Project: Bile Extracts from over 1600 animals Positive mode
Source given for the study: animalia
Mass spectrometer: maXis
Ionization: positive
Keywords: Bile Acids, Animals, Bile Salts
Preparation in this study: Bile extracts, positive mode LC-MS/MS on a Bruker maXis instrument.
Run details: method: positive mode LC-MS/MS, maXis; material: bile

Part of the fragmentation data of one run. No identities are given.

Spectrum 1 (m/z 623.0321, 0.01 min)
393.971   21 | 413.977   19 | 415.973   13 | 455.987   19 | 475.993   18 | 477.988   42 | 540.005   100 | 541.010   13 | 558.016   35 | 623.032   89

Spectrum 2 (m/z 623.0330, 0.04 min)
331.951   12 | 393.972   21 | 413.974   13 | 415.974   15 | 455.986   19 | 475.991   20 | 477.987   37 | 540.006   100 | 558.019   38 | 623.030   91

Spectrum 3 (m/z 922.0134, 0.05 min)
496.704   3 | 677.976   3 | 789.990   7 | 922.015   100

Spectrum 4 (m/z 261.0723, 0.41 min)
113.064   7 | 114.067   7 | 132.099   22 | 147.115   7 | 166.055   7 | 188.073   8 | 200.123   14 | 215.139   100 | 216.122   7 | 216.144   13

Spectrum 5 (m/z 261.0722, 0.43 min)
96.048   6 | 101.056   5 | 132.103   8 | 138.055   6 | 138.092   7 | 170.090   6 | 198.101   5 | 200.129   9 | 215.138   100 | 216.144   11

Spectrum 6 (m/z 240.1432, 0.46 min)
97.028   100 | 99.021   8 | 101.021   9 | 109.025   37 | 126.023   9 | 127.012   17 | 127.038   52 | 140.084   13 | 145.048   28 | 212.106   9

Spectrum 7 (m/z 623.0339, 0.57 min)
393.968   25 | 413.980   16 | 415.973   17 | 455.986   17 | 475.993   23 | 477.985   36 | 540.007   99 | 541.009   14 | 558.018   33 | 623.032   100

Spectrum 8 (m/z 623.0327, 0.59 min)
331.953   11 | 393.970   23 | 415.971   14 | 455.988   19 | 475.996   21 | 477.988   43 | 540.006   100 | 541.012   12 | 558.017   30 | 623.032   99

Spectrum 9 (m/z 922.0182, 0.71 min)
116.076   5 | 147.117   5 | 166.086   4 | 175.119   14 | 274.096   6 | 290.087   4 | 623.052   4 | 790.967   4 | 922.015   100

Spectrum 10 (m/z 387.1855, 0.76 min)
102.056   10 | 103.060   7 | 120.080   100 | 121.077   12 | 130.046   7 | 149.059   8 | 166.086   42 | 173.089   33 | 187.102   7 | 201.090   20

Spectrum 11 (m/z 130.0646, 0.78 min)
103.052   19 | 130.064   100

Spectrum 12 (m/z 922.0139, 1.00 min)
169.998   4 | 175.114   34 | 318.126   4 | 353.177   3 | 721.145   3 | 789.968   8 | 922.017   100

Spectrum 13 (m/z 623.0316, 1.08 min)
351.958   12 | 393.969   21 | 413.976   18 | 415.972   13 | 455.990   21 | 475.992   23 | 477.987   43 | 540.006   100 | 558.014   29 | 623.032   87

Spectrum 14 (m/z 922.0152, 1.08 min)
175.117   23 | 176.126   3 | 304.166   4 | 305.144   3 | 789.992   6 | 922.020   100

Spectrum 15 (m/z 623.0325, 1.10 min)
331.952   14 | 393.971   24 | 413.976   18 | 415.973   13 | 455.987   20 | 475.993   22 | 477.987   38 | 540.005   100 | 558.014   31 | 623.032   95

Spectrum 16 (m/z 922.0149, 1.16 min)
175.118   14 | 176.125   6 | 296.055   3 | 578.202   3 | 714.141   3 | 790.013   4 | 922.021   100

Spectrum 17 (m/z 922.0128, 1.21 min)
175.120   18 | 197.100   5 | 328.379   3 | 458.161   3 | 580.233   3 | 655.179   3 | 679.945   3 | 789.999   4 | 922.014   100

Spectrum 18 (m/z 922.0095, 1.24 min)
175.117   20 | 179.082   4 | 195.050   3 | 408.213   3 | 922.009   100

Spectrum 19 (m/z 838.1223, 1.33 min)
144.079   37 | 145.085   8 | 175.125   8 | 188.066   4 | 217.057   4 | 217.093   27 | 622.032   100 | 623.032   15 | 623.987   4 | 624.036   3

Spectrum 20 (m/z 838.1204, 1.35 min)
144.044   3 | 144.078   20 | 145.085   4 | 175.118   6 | 217.100   29 | 218.095   12 | 540.000   3 | 622.026   100 | 623.033   23 | 624.040   5

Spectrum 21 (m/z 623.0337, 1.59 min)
393.970   25 | 413.974   13 | 415.973   13 | 455.988   22 | 475.994   27 | 477.990   41 | 540.005   100 | 541.012   12 | 558.015   35 | 623.032   95

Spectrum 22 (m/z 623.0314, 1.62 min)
331.954   12 | 393.971   25 | 413.976   16 | 415.975   15 | 455.987   20 | 475.995   27 | 477.990   36 | 540.004   100 | 558.016   34 | 623.032   91

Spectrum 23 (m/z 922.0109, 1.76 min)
217.028   3 | 565.976   4 | 677.932   4 | 789.999   4 | 922.013   100

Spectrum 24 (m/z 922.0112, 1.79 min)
298.057   5 | 453.960   3 | 789.993   4 | 922.017   100

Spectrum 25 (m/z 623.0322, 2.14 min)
331.954   14 | 393.969   24 | 413.972   19 | 415.974   12 | 455.987   22 | 475.994   28 | 477.990   40 | 540.006   100 | 558.017   40 | 623.034   90

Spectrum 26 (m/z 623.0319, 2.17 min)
351.960   12 | 393.970   22 | 413.974   16 | 455.987   19 | 475.993   22 | 477.990   44 | 540.005   100 | 541.012   12 | 558.018   35 | 623.032   88

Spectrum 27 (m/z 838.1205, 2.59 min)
144.078   19 | 145.082   7 | 217.099   45 | 218.071   3 | 218.102   4 | 540.002   4 | 621.885   5 | 622.028   100 | 622.938   3 | 623.027   13

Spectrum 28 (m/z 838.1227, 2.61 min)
144.045   3 | 144.079   24 | 145.085   5 | 217.095   51 | 218.102   7 | 301.053   4 | 509.204   3 | 621.926   10 | 622.032   100 | 623.029   20

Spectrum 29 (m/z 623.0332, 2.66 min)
331.953   14 | 393.969   23 | 413.977   18 | 455.985   23 | 475.998   20 | 477.990   37 | 540.006   97 | 541.011   15 | 558.017   33 | 623.033   100

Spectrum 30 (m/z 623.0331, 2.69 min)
393.969   21 | 413.973   14 | 415.970   15 | 455.985   20 | 475.992   24 | 477.988   36 | 540.006   92 | 541.005   10 | 558.014   29 | 623.033   100

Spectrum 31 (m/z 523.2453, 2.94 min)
319.197   25 | 336.226   14 | 337.216   16 | 347.199   14 | 352.218   11 | 354.243   100 | 355.244   34 | 398.225   12 | 489.237   17 | 507.249   22

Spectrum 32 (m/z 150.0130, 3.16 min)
98.087   42 | 99.002   36 | 102.964   37 | 114.998   40 | 116.004   69 | 133.011   100

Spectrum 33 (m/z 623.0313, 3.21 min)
393.970   19 | 413.979   17 | 415.973   16 | 455.988   22 | 475.996   22 | 477.990   43 | 540.006   100 | 541.010   14 | 558.015   37 | 623.032   89

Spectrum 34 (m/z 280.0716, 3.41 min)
145.073   12 | 172.088   43 | 199.098   41 | 200.080   14 | 216.074   20 | 225.076   57 | 243.083   100 | 246.048   17 | 264.059   38 | 271.066   9

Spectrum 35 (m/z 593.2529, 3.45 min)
280.015   73 | 298.024   44 | 516.205   27 | 534.218   72 | 535.216   23 | 550.204   14 | 552.229   100 | 553.234   26 | 568.227   11 | 570.233   21

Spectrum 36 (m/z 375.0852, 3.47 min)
152.062   15 | 194.082   13 | 212.963   14 | 248.984   73 | 249.986   16 | 266.995   31 | 288.993   14 | 325.011   17 | 329.036   21 | 343.020   100

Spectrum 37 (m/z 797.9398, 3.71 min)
460.251   6 | 478.260   100 | 479.263   29 | 480.260   8 | 496.271   32 | 497.275   9 | 514.282   22 | 515.284   7 | 532.293   13 | 533.297   4

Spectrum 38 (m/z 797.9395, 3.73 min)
460.249   9 | 478.260   100 | 479.264   30 | 480.263   9 | 496.272   32 | 497.275   11 | 514.282   25 | 515.285   8 | 532.291   17 | 533.294   5

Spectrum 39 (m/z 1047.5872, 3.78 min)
460.250   17 | 462.265   100 | 463.269   30 | 478.260   99 | 479.264   29 | 480.274   44 | 496.271   35 | 498.287   35 | 514.282   34 | 532.293   26

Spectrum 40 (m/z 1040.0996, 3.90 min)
462.267   81 | 463.273   30 | 480.277   79 | 481.280   27 | 498.287   100 | 499.290   33 | 516.298   70 | 538.281   51 | 1031.592   51 | 1032.604   30

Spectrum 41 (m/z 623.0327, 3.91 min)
393.969   27 | 413.976   16 | 415.970   14 | 455.988   24 | 475.994   26 | 477.990   41 | 540.006   100 | 541.008   12 | 558.017   33 | 623.032   100

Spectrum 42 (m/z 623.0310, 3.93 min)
331.952   13 | 393.968   22 | 413.976   14 | 415.970   14 | 455.988   20 | 475.993   24 | 477.989   40 | 540.006   100 | 558.017   31 | 623.031   96

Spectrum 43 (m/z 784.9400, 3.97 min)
337.252   19 | 462.265   100 | 463.272   33 | 480.276   48 | 481.280   12 | 498.288   25 | 516.297   11 | 520.270   16 | 538.279   94 | 539.286   29

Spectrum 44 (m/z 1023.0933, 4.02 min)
462.267   88 | 463.273   24 | 480.276   93 | 481.279   27 | 498.287   100 | 499.293   28 | 516.298   59 | 517.303   18 | 1013.584   18 | 1014.590   12

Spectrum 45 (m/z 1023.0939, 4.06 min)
462.265   100 | 463.267   29 | 480.276   81 | 481.279   22 | 498.290   96 | 499.292   21 | 516.298   60 | 517.298   19 | 1013.584   18 | 1014.591   10

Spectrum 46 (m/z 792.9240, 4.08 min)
337.248   17 | 462.267   100 | 463.270   31 | 464.262   8 | 480.277   35 | 481.281   11 | 498.286   16 | 500.217   11 | 516.303   10 | 538.280   18

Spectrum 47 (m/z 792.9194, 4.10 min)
337.253   19 | 462.266   100 | 463.270   38 | 480.275   39 | 481.279   10 | 498.287   16 | 500.216   15 | 516.299   12 | 538.282   14 | 554.252   9

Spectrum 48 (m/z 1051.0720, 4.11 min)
462.268   100 | 463.270   28 | 480.276   77 | 481.280   27 | 498.288   93 | 499.290   29 | 516.297   87 | 517.300   26 | 538.279   57 | 1031.603   27

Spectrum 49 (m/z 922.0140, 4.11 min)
337.254   4 | 406.200   2 | 462.263   10 | 463.273   3 | 464.252   2 | 480.257   3 | 481.239   2 | 498.278   3 | 677.974   4 | 922.013   100

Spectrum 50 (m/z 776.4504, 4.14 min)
337.251   17 | 338.255   5 | 462.265   100 | 463.269   31 | 464.267   10 | 480.276   48 | 481.279   15 | 498.286   27 | 499.291   8 | 516.296   13

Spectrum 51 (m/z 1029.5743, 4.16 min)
337.251   13 | 462.266   100 | 463.269   25 | 464.268   6 | 480.277   47 | 481.280   12 | 498.287   32 | 499.291   8 | 516.298   22 | 517.301   6

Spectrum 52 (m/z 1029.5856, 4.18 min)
337.251   13 | 462.266   100 | 463.270   26 | 464.267   5 | 480.276   47 | 481.280   12 | 498.287   32 | 499.291   8 | 516.298   23 | 517.301   6

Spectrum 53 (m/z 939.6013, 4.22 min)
208.059   9 | 337.246   17 | 370.266   9 | 462.268   100 | 463.272   33 | 465.261   11 | 480.279   34 | 498.280   24 | 516.298   14 | 538.290   8

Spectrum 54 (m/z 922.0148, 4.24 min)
208.064   4 | 337.255   9 | 462.270   51 | 463.271   12 | 464.269   6 | 480.271   15 | 481.273   4 | 498.276   10 | 516.303   6 | 922.014   100

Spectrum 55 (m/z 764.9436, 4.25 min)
337.248   19 | 462.265   100 | 463.273   28 | 464.265   10 | 480.275   47 | 481.276   16 | 482.276   8 | 498.285   31 | 516.301   17 | 538.278   8

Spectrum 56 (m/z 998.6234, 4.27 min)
157.083   16 | 208.063   17 | 337.256   23 | 462.264   100 | 463.272   37 | 480.274   47 | 481.277   20 | 498.287   28 | 516.296   23 | 517.306   9

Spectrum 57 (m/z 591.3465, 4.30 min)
253.191   3 | 377.281   4 | 466.331   21 | 467.332   8 | 502.300   10 | 512.368   9 | 513.373   4 | 520.310   7 | 536.306   4 | 591.344   100

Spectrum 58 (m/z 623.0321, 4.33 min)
393.970   22 | 413.975   11 | 415.973   13 | 455.988   17 | 475.996   21 | 477.989   38 | 540.007   97 | 541.009   13 | 558.019   33 | 623.033   100

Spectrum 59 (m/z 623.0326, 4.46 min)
393.970   23 | 413.976   15 | 415.974   14 | 455.983   18 | 475.994   23 | 477.988   39 | 540.006   100 | 541.010   13 | 558.017   35 | 623.032   100

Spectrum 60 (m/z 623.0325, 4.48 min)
393.968   22 | 413.979   14 | 415.971   14 | 455.984   21 | 475.991   20 | 477.989   38 | 540.006   97 | 541.009   12 | 558.016   32 | 623.030   100

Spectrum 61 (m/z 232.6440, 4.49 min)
105.068   14 | 108.010   23 | 119.082   10 | 121.099   11 | 126.020   100 | 145.101   15 | 147.115   16 | 159.116   18 | 161.130   15 | 173.133   12

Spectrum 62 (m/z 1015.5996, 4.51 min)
462.267   51 | 463.270   16 | 464.280   100 | 465.286   33 | 466.282   11 | 480.277   23 | 482.293   20 | 498.291   12 | 522.286   21 | 523.284   9

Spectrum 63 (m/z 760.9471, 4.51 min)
462.266   11 | 464.281   100 | 465.284   30 | 466.283   8 | 482.292   14 | 486.267   18 | 487.265   7 | 504.275   24 | 522.286   46 | 523.285   14

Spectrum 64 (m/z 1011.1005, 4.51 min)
462.266   17 | 464.281   100 | 465.285   26 | 480.274   15 | 482.291   40 | 483.296   12 | 498.286   15 | 500.304   18 | 522.286   59 | 523.291   18

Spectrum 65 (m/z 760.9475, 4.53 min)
462.267   12 | 464.281   100 | 465.285   32 | 466.286   9 | 482.290   13 | 486.262   21 | 487.270   7 | 504.274   22 | 522.286   48 | 523.289   16

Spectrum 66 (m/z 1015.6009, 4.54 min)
337.252   9 | 462.267   47 | 463.270   14 | 464.280   100 | 465.285   33 | 466.286   11 | 480.275   22 | 482.291   18 | 498.287   12 | 522.283   20

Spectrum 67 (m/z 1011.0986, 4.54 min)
462.267   18 | 464.280   100 | 465.285   26 | 480.278   18 | 482.292   43 | 498.288   16 | 500.302   19 | 516.299   12 | 522.285   64 | 523.288   20

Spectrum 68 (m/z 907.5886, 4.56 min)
337.250   21 | 354.277   100 | 355.280   27 | 372.287   66 | 373.292   17 | 390.298   22 | 408.309   40 | 464.281   97 | 465.284   28 | 482.291   12

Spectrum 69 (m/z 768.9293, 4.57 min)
339.266   5 | 464.281   100 | 465.285   31 | 466.259   6 | 466.288   6 | 482.289   12 | 486.265   7 | 502.232   7 | 504.275   7 | 522.284   21

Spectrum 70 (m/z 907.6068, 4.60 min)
337.250   21 | 354.277   100 | 355.280   21 | 372.287   59 | 373.290   15 | 390.298   15 | 408.307   29 | 409.312   10 | 464.280   77 | 465.284   22

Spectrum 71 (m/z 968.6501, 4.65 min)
208.062   4 | 339.270   6 | 397.311   6 | 415.320   7 | 433.327   6 | 464.281   100 | 465.283   28 | 466.275   9 | 482.292   11 | 500.306   5

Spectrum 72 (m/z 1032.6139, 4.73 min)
208.062   8 | 464.282   100 | 465.286   27 | 466.285   9 | 478.260   7 | 482.292   16 | 500.304   26 | 501.309   8 | 502.298   8 | 504.314   13

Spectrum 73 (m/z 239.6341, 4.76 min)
105.070   10 | 108.010   16 | 119.082   10 | 126.021   100 | 133.100   35 | 143.083   11 | 147.116   11 | 157.102   11 | 161.097   11 | 173.095   21

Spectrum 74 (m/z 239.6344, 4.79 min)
105.067   11 | 108.009   14 | 126.021   100 | 131.084   9 | 133.099   25 | 143.083   9 | 161.095   15 | 173.097   13 | 175.110   9 | 189.164   11

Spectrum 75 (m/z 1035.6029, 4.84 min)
379.301   6 | 464.280   12 | 465.284   6 | 478.264   6 | 482.291   10 | 504.312   100 | 505.315   30 | 522.324   38 | 523.326   14 | 540.330   10

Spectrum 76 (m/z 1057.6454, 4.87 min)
379.301   6 | 504.313   100 | 505.318   36 | 506.314   8 | 522.324   61 | 523.327   21 | 524.324   5 | 540.333   15 | 541.336   5 | 558.347   6

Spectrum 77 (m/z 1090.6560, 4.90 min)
504.312   100 | 505.316   33 | 506.316   9 | 520.305   8 | 522.324   70 | 523.327   26 | 524.328   8 | 540.334   23 | 541.336   7 | 558.341   9

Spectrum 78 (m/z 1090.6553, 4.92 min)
502.301   10 | 504.312   100 | 505.317   35 | 506.313   10 | 520.306   9 | 522.324   77 | 523.326   29 | 524.322   8 | 540.332   24 | 558.342   10

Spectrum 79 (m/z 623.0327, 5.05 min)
331.954   16 | 393.971   21 | 413.978   17 | 455.988   20 | 475.990   19 | 477.990   37 | 540.008   100 | 541.013   13 | 558.017   33 | 623.035   97

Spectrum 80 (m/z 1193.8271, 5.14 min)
373.260   3 | 411.250   5 | 413.265   100 | 414.268   23 | 415.275   4 | 431.269   19 | 432.276   7 | 454.297   6 | 803.552   32 | 804.542   12

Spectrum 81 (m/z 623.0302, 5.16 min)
393.966   23 | 413.978   15 | 415.971   13 | 455.986   18 | 475.990   18 | 477.987   36 | 540.007   100 | 541.006   13 | 558.015   33 | 623.034   89

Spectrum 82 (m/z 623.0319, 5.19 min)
331.952   13 | 393.971   22 | 415.973   14 | 455.991   18 | 475.992   22 | 477.988   36 | 540.007   90 | 541.011   13 | 558.017   33 | 623.031   100

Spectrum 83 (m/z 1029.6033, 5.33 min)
363.303   19 | 365.317   41 | 381.314   35 | 383.329   69 | 399.324   27 | 401.338   31 | 463.287   92 | 464.288   20 | 481.296   100 | 482.301   19

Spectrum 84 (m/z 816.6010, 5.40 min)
211.206   2 | 252.267   3 | 282.277   100 | 283.281   20 | 284.284   2 | 300.288   23 | 301.290   5

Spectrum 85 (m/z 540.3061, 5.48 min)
161.134   5 | 201.160   4 | 215.178   4 | 441.331   100 | 442.335   34 | 443.338   4 | 459.343   57 | 460.346   18 | 461.350   3 | 506.326   7

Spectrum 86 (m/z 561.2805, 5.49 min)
142.937   100 | 148.002   32 | 203.182   10 | 215.181   11 | 379.304   11 | 441.328   13 | 506.320   17 | 507.327   14 | 528.306   21 | 561.283   48

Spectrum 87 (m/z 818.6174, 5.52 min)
254.277   3 | 266.279   3 | 282.279   25 | 283.283   3 | 284.290   35 | 285.295   7 | 300.285   5 | 302.304   100 | 303.294   15 | 441.337   4

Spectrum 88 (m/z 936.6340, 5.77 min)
216.062   10 | 287.242   11 | 330.280   10 | 361.274   98 | 362.278   22 | 464.283   15 | 465.288   9 | 484.280   25 | 502.290   100 | 503.295   22

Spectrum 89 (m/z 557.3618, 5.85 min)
126.021   20 | 148.006   19 | 159.114   27 | 161.132   32 | 199.147   49 | 213.163   20 | 337.254   60 | 382.206   23 | 462.263   100 | 463.267   48

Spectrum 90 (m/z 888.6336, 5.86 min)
127.108   6 | 313.272   100 | 314.272   14 | 381.315   8 | 393.236   9 | 436.281   23 | 437.281   6 | 454.291   64 | 455.294   12 | 457.328   10

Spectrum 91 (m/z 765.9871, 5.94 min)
104.105   34 | 105.109   6 | 184.070   14 | 459.247   46 | 460.250   14 | 496.337   18 | 497.343   5 | 518.319   100 | 519.320   26 | 520.326   5

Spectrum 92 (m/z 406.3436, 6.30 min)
128.082   6 | 137.045   7 | 149.110   5 | 184.075   8 | 222.154   5 | 303.276   6 | 340.292   6 | 374.313   100 | 375.324   19 | 406.343   37

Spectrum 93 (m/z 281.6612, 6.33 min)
124.999   4 | 149.022   100 | 150.027   19 | 181.021   3 | 184.072   14 | 190.962   10 | 210.974   4 | 216.980   4 | 228.979   12 | 240.106   7

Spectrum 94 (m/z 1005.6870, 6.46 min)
104.105   25 | 184.072   44 | 487.279   7 | 506.355   6 | 524.241   5 | 524.366   100 | 525.378   29 | 526.379   9 | 546.351   18 | 547.341   5

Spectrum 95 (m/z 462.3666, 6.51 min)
362.314   11 | 363.312   3 | 364.330   100 | 365.332   28 | 366.341   4 | 402.345   3 | 462.371   8

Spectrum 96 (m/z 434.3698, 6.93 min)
154.098   4 | 164.080   4 | 364.316   3 | 378.346   24 | 379.349   7 | 402.346   100 | 403.346   28 | 404.333   4 | 404.361   4 | 434.373   24

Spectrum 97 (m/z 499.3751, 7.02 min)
104.103   3 | 121.098   2 | 126.020   2 | 158.962   2 | 184.074   17 | 185.085   2 | 209.129   1 | 254.203   1 | 313.267   3 | 499.374   100

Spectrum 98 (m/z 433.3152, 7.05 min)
140.044   10 | 152.993   5 | 153.041   100 | 154.026   9 | 154.044   8 | 165.038   5 | 378.344   5 | 402.348   19 | 403.353   4 | 433.314   15

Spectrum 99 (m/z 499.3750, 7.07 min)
104.103   3 | 124.996   1 | 184.072   17 | 185.074   1 | 185.132   1 | 215.181   2 | 382.320   1 | 439.321   1 | 496.401   1 | 499.374   100

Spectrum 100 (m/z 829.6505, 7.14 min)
184.072   5 | 353.266   25 | 354.268   4 | 497.359   3 | 498.301   14 | 499.373   100 | 500.376   31 | 501.334   3 | 501.374   6 | 517.386   10
